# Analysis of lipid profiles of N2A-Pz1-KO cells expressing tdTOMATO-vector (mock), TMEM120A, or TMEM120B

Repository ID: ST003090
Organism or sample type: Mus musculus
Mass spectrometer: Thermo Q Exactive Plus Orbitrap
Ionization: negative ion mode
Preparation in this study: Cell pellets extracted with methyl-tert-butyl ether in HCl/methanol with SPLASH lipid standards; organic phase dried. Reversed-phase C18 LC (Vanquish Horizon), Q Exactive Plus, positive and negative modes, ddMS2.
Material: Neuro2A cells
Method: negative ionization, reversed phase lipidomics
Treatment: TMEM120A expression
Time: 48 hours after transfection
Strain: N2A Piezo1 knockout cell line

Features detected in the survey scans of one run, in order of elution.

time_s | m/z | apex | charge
498 | 525.2660 | 4.2e4 | -
498 | 201.0255 | 1.6e5 | -
498 | 424.1740 | 4.9e4 | -
498 | 794.9522 | 4.3e4 | -
499 | 381.2046 | 2.1e5 | 1
499 | 359.1837 | 9.6e4 | -
499 | 422.2309 | 4.8e4 | -
499 | 481.2569 | 1.0e5 | -
499 | 557.2732 | 7.7e4 | -
500 | 448.1740 | 5.9e4 | -
501 | 227.0540 | 1.4e5 | -
501 | 432.1791 | 6.2e4 | -
501 | 388.1552 | 1.5e5 | -
501 | 524.2626 | 1.5e5 | -
501 | 315.2538 | 7.4e4 | -
502 | 201.0255 | 1.4e5 | -
502 | 243.1965 | 1.0e5 | 1
502 | 302.2336 | 8.9e4 | 1
502 | 321.2198 | 5.7e4 | -
502 | 204.9424 | 2.1e5 | -
502 | 323.1898 | 8.2e4 | -
502 | 283.1914 | 4.5e4 | -
503 | 313.1808 | 6.3e4 | 1
503 | 218.0317 | 1.2e5 | -
504 | 226.0576 | 7.3e4 | -
504 | 360.2753 | 2.0e5 | 1
504 | 267.1601 | 7.7e4 | 1
505 | 337.1841 | 4.1e4 | -
506 | 201.0255 | 1.6e5 | -
506 | 474.3434 | 5.8e4 | -
506 | 702.2963 | 5.7e4 | 1
506 | 326.1874 | 2.6e5 | -
506 | 596.2920 | 9.3e4 | 1
506 | 643.2886 | 8.4e4 | 1
506 | 323.1897 | 8.3e4 | -
506 | 783.2972 | 5.1e4 | 1
507 | 234.9757 | 2.0e5 | -
508 | 550.3144 | 4.3e4 | -
508 | 349.2401 | 4.1e4 | -
508 | 595.2885 | 3.0e5 | -
508 | 701.2930 | 1.5e5 | -
508 | 271.1914 | 1.0e5 | -
508 | 407.2202 | 9.7e4 | -
509 | 520.2677 | 2.5e5 | 1
509 | 469.2570 | 1.3e5 | 1
510 | 294.1824 | 1.4e5 | -
510 | 408.1427 | 5.9e4 | -
510 | 544.2675 | 2.7e5 | 1
510 | 590.2497 | 5.4e4 | -
511 | 253.1418 | 4.7e4 | -
511 | 230.1842 | 4.0e4 | -
512 | 327.1800 | 1.9e5 | -
512 | 227.0540 | 1.6e5 | -
512 | 448.2468 | 1.2e5 | -
512 | 788.9771 | 7.2e4 | -
512 | 327.1910 | 6.3e4 | -
512 | 772.3265 | 4.1e4 | 1
513 | 229.1808 | 2.4e5 | -
513 | 407.1872 | 2.0e5 | 1
513 | 548.2624 | 1.3e5 | -
513 | 690.3224 | 9.4e4 | -
513 | 462.2048 | 4.6e4 | -
513 | 295.1749 | 4.0e4 | -
514 | 608.3176 | 2.7e5 | 1
514 | 512.2990 | 9.7e4 | 1
514 | 452.2780 | 6.8e4 | 1
514 | 204.0359 | 4.6e4 | -
514 | 411.2421 | 4.4e4 | -
514 | 368.1114 | 5.4e4 | -
514 | 508.2677 | 4.0e4 | -
514 | 299.2226 | 4.0e4 | -
514 | 571.1934 | 3.9e4 | -
515 | 555.2727 | 7.6e4 | -
515 | 367.2160 | 7.1e4 | -
515 | 489.1902 | 7.1e4 | -
515 | 392.1478 | 6.7e4 | -
516 | 227.0540 | 1.8e5 | 1
516 | 287.2227 | 5.6e4 | -
516 | 291.1601 | 4.2e4 | -
516 | 241.1809 | 1.4e5 | -
516 | 507.2724 | 4.5e4 | -
517 | 346.2596 | 6.5e4 | 1
517 | 343.1701 | 4.8e4 | 1
518 | 574.2784 | 6.1e4 | -
518 | 646.3076 | 4.1e4 | 1
519 | 204.9424 | 2.1e5 | -
519 | 227.0539 | 1.9e5 | -
519 | 395.2202 | 4.5e4 | -
519 | 328.1833 | 4.1e4 | -
520 | 549.2658 | 4.3e4 | -
521 | 500.3587 | 6.8e4 | -
521 | 645.3041 | 1.2e5 | -
521 | 352.1164 | 1.0e5 | -
521 | 267.1964 | 5.0e4 | -
521 | 592.2652 | 4.6e4 | -
522 | 628.3466 | 1.6e5 | 1
522 | 600.3300 | 1.1e5 | -
522 | 412.1739 | 5.1e4 | -
522 | 203.0330 | 2.6e5 | -
522 | 426.1895 | 9.6e4 | 1
522 | 433.2357 | 6.4e4 | -
522 | 470.2539 | 3.8e4 | -
523 | 204.9423 | 2.1e5 | -
523 | 229.1808 | 1.6e5 | -
523 | 270.2154 | 1.0e5 | -
523 | 234.9757 | 2.0e5 | -
524 | 293.2121 | 6.2e4 | -
524 | 518.2495 | 4.7e4 | -
524 | 253.2171 | 4.1e4 | -
524 | 554.2734 | 1.6e5 | -
524 | 311.2590 | 4.9e4 | -
525 | 226.0576 | 1.1e5 | -
526 | 496.2677 | 3.0e5 | -
526 | 538.3143 | 1.6e5 | -
526 | 576.3303 | 8.3e4 | 1
526 | 312.0852 | 7.8e4 | -
526 | 735.3053 | 4.8e4 | -
526 | 410.1582 | 3.8e4 | -
527 | 546.2830 | 2.8e5 | 1
527 | 232.9753 | 1.4e5 | -
527 | 798.3417 | 6.7e4 | -
527 | 337.2052 | 1.9e5 | -
527 | 580.2653 | 1.9e5 | -
527 | 497.2710 | 8.8e4 | -
527 | 286.2103 | 5.2e4 | -
527 | 1045.6493 | 3.9e4 | -
528 | 716.3375 | 1.3e5 | 1
528 | 550.2780 | 9.6e4 | -
528 | 241.1445 | 7.7e4 | -
528 | 539.3178 | 5.4e4 | -
528 | 253.2173 | 4.2e4 | -
528 | 307.1945 | 1.1e5 | -
528 | 457.2356 | 1.1e5 | -
528 | 608.2812 | 1.0e5 | -
528 | 266.1510 | 8.2e4 | -
528 | 662.2681 | 5.5e4 | -
528 | 568.3253 | 4.8e4 | -
529 | 396.1791 | 6.9e4 | -
529 | 285.2070 | 2.3e5 | -
529 | 581.2686 | 6.3e4 | -
530 | 484.2759 | 1.1e5 | 1
530 | 609.3044 | 6.7e4 | -
530 | 462.2623 | 4.9e4 | -
530 | 635.3904 | 4.8e4 | -
530 | 690.2859 | 4.2e4 | -
530 | 613.3834 | 4.1e4 | -
530 | 204.9423 | 2.3e5 | -
531 | 221.1546 | 2.7e5 | 1
531 | 303.1998 | 1.2e5 | -
531 | 470.2157 | 7.8e4 | -
531 | 761.3130 | 7.7e4 | 1
531 | 703.3086 | 6.4e4 | -
531 | 609.2851 | 3.8e4 | -
531 | 679.3087 | 2.8e5 | 1
531 | 272.2311 | 9.4e4 | -
531 | 293.1791 | 9.2e4 | -
531 | 614.3462 | 5.4e4 | -
531 | 476.2682 | 4.5e4 | -
532 | 307.1947 | 1.9e5 | 1
532 | 478.2937 | 8.7e4 | -
533 | 234.9757 | 1.7e5 | -
533 | 555.2936 | 7.7e4 | -
533 | 555.3390 | 5.6e4 | -
533 | 843.3171 | 4.3e4 | 1
533 | 943.5833 | 1.0e5 | 1
533 | 556.2655 | 7.8e4 | -
533 | 394.1633 | 4.4e4 | -
534 | 475.2656 | 2.7e5 | -
534 | 341.1954 | 1.1e5 | -
534 | 425.2576 | 8.2e4 | -
534 | 370.1269 | 4.8e4 | -
534 | 594.2808 | 4.5e4 | -
534 | 614.2686 | 2.2e5 | 1
534 | 628.3828 | 7.4e4 | -
534 | 309.1454 | 7.2e4 | -
534 | 354.1320 | 6.8e4 | -
534 | 778.2769 | 6.3e4 | -
534 | 469.2834 | 5.8e4 | -
534 | 383.1687 | 4.7e4 | -
534 | 205.9424 | 4.7e4 | -
534 | 608.2513 | 3.9e4 | -
535 | 381.2314 | 1.3e5 | 1
535 | 626.2685 | 6.8e4 | 1
535 | 696.2727 | 9.9e4 | -
535 | 901.5348 | 9.1e4 | 1
535 | 536.2987 | 4.8e4 | -
536 | 620.3182 | 4.1e4 | -
537 | 396.1427 | 1.4e5 | 1
537 | 421.2028 | 9.8e4 | -
537 | 480.2726 | 4.3e4 | -
537 | 243.1964 | 1.6e5 | -
537 | 478.2571 | 1.5e5 | 1
538 | 217.0346 | 2.6e5 | -
538 | 412.1375 | 1.1e5 | 1
538 | 459.3516 | 5.4e4 | -
538 | 516.3318 | 1.5e5 | 1
538 | 512.3354 | 1.2e5 | 1
539 | 647.3197 | 9.7e4 | -
539 | 458.3484 | 1.5e5 | -
539 | 313.2382 | 1.1e5 | -
539 | 622.3336 | 6.5e4 | -
539 | 353.2143 | 3.9e4 | -
540 | 591.2911 | 7.2e4 | -
540 | 735.3729 | 4.7e4 | -
540 | 542.3358 | 4.5e4 | -
541 | 204.9423 | 2.5e5 | -
541 | 586.3723 | 5.8e4 | -
541 | 491.2386 | 1.3e5 | -
541 | 557.3093 | 9.4e4 | 1
541 | 306.0448 | 7.4e4 | -
541 | 585.3040 | 5.3e4 | -
542 | 346.1445 | 8.2e4 | -
542 | 404.3379 | 8.1e4 | -
542 | 201.1132 | 4.8e4 | -
542 | 252.0014 | 4.8e4 | -
542 | 388.2524 | 4.4e4 | -
542 | 576.2938 | 4.3e4 | -
542 | 708.2726 | 4.3e4 | -
543 | 234.9757 | 1.7e5 | -
543 | 417.2103 | 1.5e5 | -
543 | 283.2277 | 1.0e5 | -
543 | 391.2252 | 6.4e4 | -
543 | 927.5497 | 5.7e4 | -
543 | 648.3230 | 4.9e4 | -
543 | 572.2993 | 1.9e5 | -
544 | 951.5521 | 6.9e4 | 1
544 | 303.1789 | 5.4e4 | -
544 | 201.0254 | 1.6e5 | -
544 | 665.2872 | 1.2e5 | 1
544 | 266.1511 | 1.0e5 | -
544 | 208.9908 | 6.5e4 | -
544 | 438.2622 | 5.8e4 | -
544 | 304.1982 | 4.4e4 | -
544 | 210.9865 | 3.8e4 | -
545 | 203.9460 | 1.3e5 | -
545 | 482.2885 | 5.3e4 | -
545 | 564.3303 | 4.9e4 | -
545 | 295.2276 | 1.2e5 | -
545 | 573.3025 | 7.4e4 | -
545 | 297.0046 | 3.9e4 | -
546 | 226.0575 | 1.1e5 | -
546 | 305.1946 | 1.1e5 | -
546 | 200.1736 | 1.1e5 | -
546 | 470.2539 | 4.5e4 | -
546 | 512.2774 | 4.1e4 | -
547 | 1043.6126 | 4.4e4 | -
547 | 418.2136 | 4.0e4 | -
547 | 741.3835 | 6.6e4 | -
548 | 660.3487 | 1.2e5 | -
548 | 300.2259 | 1.0e5 | -
548 | 580.3522 | 9.3e4 | -
548 | 684.3504 | 9.2e4 | 1
548 | 281.1731 | 8.1e4 | -
549 | 239.0594 | 6.0e4 | -
549 | 234.9757 | 1.9e5 | -
550 | 583.3245 | 1.7e5 | 1
550 | 351.2207 | 1.2e5 | -
550 | 239.0595 | 1.2e5 | -
550 | 250.1528 | 1.1e5 | -
550 | 705.3240 | 5.0e4 | -
550 | 544.3038 | 4.8e4 | -
550 | 708.3501 | 3.9e4 | -
551 | 747.2910 | 5.9e4 | -
551 | 480.2895 | 4.0e4 | -
551 | 648.3493 | 3.9e4 | -
551 | 770.2895 | 5.0e4 | -
551 | 517.2543 | 4.7e4 | -
551 | 202.0383 | 3.9e4 | -
552 | 688.2853 | 1.2e5 | -
552 | 828.2917 | 6.4e4 | -
552 | 751.4061 | 3.9e4 | -
552 | 484.3642 | 9.4e4 | -
552 | 953.5675 | 8.6e4 | -
552 | 442.2954 | 7.5e4 | -
552 | 568.2657 | 6.2e4 | -
552 | 223.0282 | 4.5e4 | -
553 | 548.2987 | 1.7e5 | 1
553 | 1025.5664 | 1.4e5 | 1
553 | 300.2622 | 1.1e5 | -
553 | 1023.5480 | 1.1e5 | 1
553 | 1000.5520 | 7.9e4 | -
553 | 459.2515 | 6.3e4 | -
553 | 1105.5518 | 5.6e4 | -
553 | 482.2539 | 4.7e4 | 2
553 | 405.2470 | 4.0e4 | -
553 | 640.2841 | 1.9e5 | 1
553 | 611.3199 | 8.2e4 | -
553 | 514.2934 | 8.0e4 | -
553 | 975.5497 | 4.6e4 | -
553 | 500.6327 | 4.5e4 | -
553 | 561.2554 | 4.4e4 | -
553 | 1048.5506 | 4.4e4 | -
553 | 449.2671 | 3.9e4 | -
554 | 977.5672 | 2.8e5 | 1
554 | 995.6136 | 1.5e5 | 1
554 | 281.2484 | 1.1e5 | -
554 | 600.2029 | 9.7e4 | 1
554 | 608.3560 | 9.6e4 | 1
554 | 552.2724 | 7.1e4 | -
554 | 1019.6130 | 6.9e4 | 1
554 | 538.3504 | 6.4e4 | -
554 | 261.0241 | 6.2e4 | -
554 | 685.2016 | 4.4e4 | -
554 | 528.2726 | 2.8e5 | 1
554 | 321.2103 | 2.1e5 | 1
554 | 607.2840 | 1.2e5 | -
554 | 585.2554 | 6.6e4 | -
554 | 576.2031 | 6.5e4 | -
554 | 276.1603 | 6.5e4 | -
554 | 281.2120 | 6.2e4 | -
554 | 549.0358 | 5.8e4 | -
554 | 505.2760 | 4.9e4 | -
555 | 746.2876 | 1.3e5 | -
555 | 243.1964 | 1.1e5 | -
555 | 999.5485 | 1.1e5 | -
555 | 714.3561 | 1.0e5 | 1
555 | 330.2647 | 7.0e4 | -
555 | 644.2964 | 5.2e4 | -
555 | 1077.6175 | 4.9e4 | -
555 | 535.3037 | 4.7e4 | -
555 | 1047.5473 | 4.5e4 | -
555 | 594.3405 | 4.3e4 | -
555 | 726.3004 | 4.2e4 | -
555 | 804.2922 | 3.9e4 | -
555 | 412.1738 | 3.9e4 | -
555 | 658.2668 | 3.9e4 | -
555 | 722.2880 | 7.6e4 | 1
555 | 555.3137 | 5.4e4 | -
555 | 534.2616 | 5.1e4 | -
555 | 534.2364 | 4.3e4 | -
556 | 504.2722 | 2.2e5 | -
556 | 395.2472 | 1.2e5 | -
556 | 417.2408 | 1.1e5 | 1
556 | 343.2658 | 4.0e4 | -
556 | 439.2731 | 6.8e4 | -
556 | 204.0358 | 4.0e4 | -
557 | 713.3525 | 2.6e5 | -
557 | 622.3725 | 1.7e5 | 1
557 | 207.9944 | 4.4e4 | -
557 | 206.1630 | 4.3e4 | -
557 | 488.2778 | 3.0e5 | -
557 | 1027.5796 | 5.9e4 | -
557 | 483.2994 | 5.1e4 | -
557 | 954.5710 | 4.6e4 | -
557 | 598.2547 | 4.4e4 | -
557 | 274.1447 | 4.1e4 | -
557 | 394.1632 | 4.0e4 | -
558 | 315.2538 | 5.5e4 | -
558 | 388.3065 | 4.9e4 | -
558 | 554.3109 | 1.1e5 | -
558 | 560.2873 | 4.8e4 | -
559 | 205.1596 | 2.1e5 | -
559 | 296.0082 | 4.2e4 | -
559 | 217.0346 | 2.6e5 | -
559 | 489.2815 | 9.7e4 | -
560 | 552.2935 | 9.1e4 | -
560 | 689.2887 | 3.9e4 | -
561 | 670.3928 | 4.1e4 | -
561 | 220.0267 | 1.6e5 | -
561 | 566.3098 | 6.8e4 | -
561 | 1003.5819 | 6.2e4 | 1
561 | 652.3828 | 6.2e4 | -
561 | 684.4103 | 4.7e4 | -
561 | 471.2621 | 4.5e4 | -
562 | 265.0480 | 4.2e4 | -
562 | 217.0346 | 2.7e5 | -
562 | 995.6137 | 1.5e5 | -
562 | 882.3613 | 5.1e4 | -
562 | 307.0412 | 4.5e4 | -
562 | 801.3604 | 4.2e4 | -
562 | 264.0335 | 4.0e4 | -
563 | 729.3836 | 1.3e5 | -
563 | 393.2408 | 7.7e4 | -
563 | 365.2329 | 4.4e4 | -
563 | 971.6141 | 1.2e5 | 1
564 | 996.6170 | 1.1e5 | -
564 | 265.1636 | 2.0e5 | -
564 | 997.6297 | 1.7e5 | 1
564 | 697.3578 | 1.1e5 | -
564 | 757.4169 | 5.2e4 | -
564 | 1131.6839 | 3.9e4 | -
564 | 1079.6323 | 3.9e4 | -
565 | 718.3530 | 2.4e5 | 1
565 | 1049.6803 | 2.1e5 | 1
565 | 480.3091 | 2.0e5 | -
565 | 530.3011 | 1.2e5 | 1
565 | 616.3617 | 1.2e5 | 1
565 | 211.1703 | 9.3e4 | -
565 | 339.2901 | 9.2e4 | -
565 | 730.3872 | 7.0e4 | -
565 | 482.2538 | 4.6e4 | -
565 | 681.3243 | 2.8e5 | 1
565 | 1094.6555 | 9.9e4 | 1
565 | 319.2102 | 8.3e4 | -
565 | 481.2989 | 5.2e4 | -
566 | 1075.6982 | 2.7e5 | 1
566 | 1021.6285 | 1.7e5 | 1
566 | 826.3723 | 6.8e4 | -
566 | 698.4258 | 6.7e4 | -
566 | 239.0336 | 6.3e4 | -
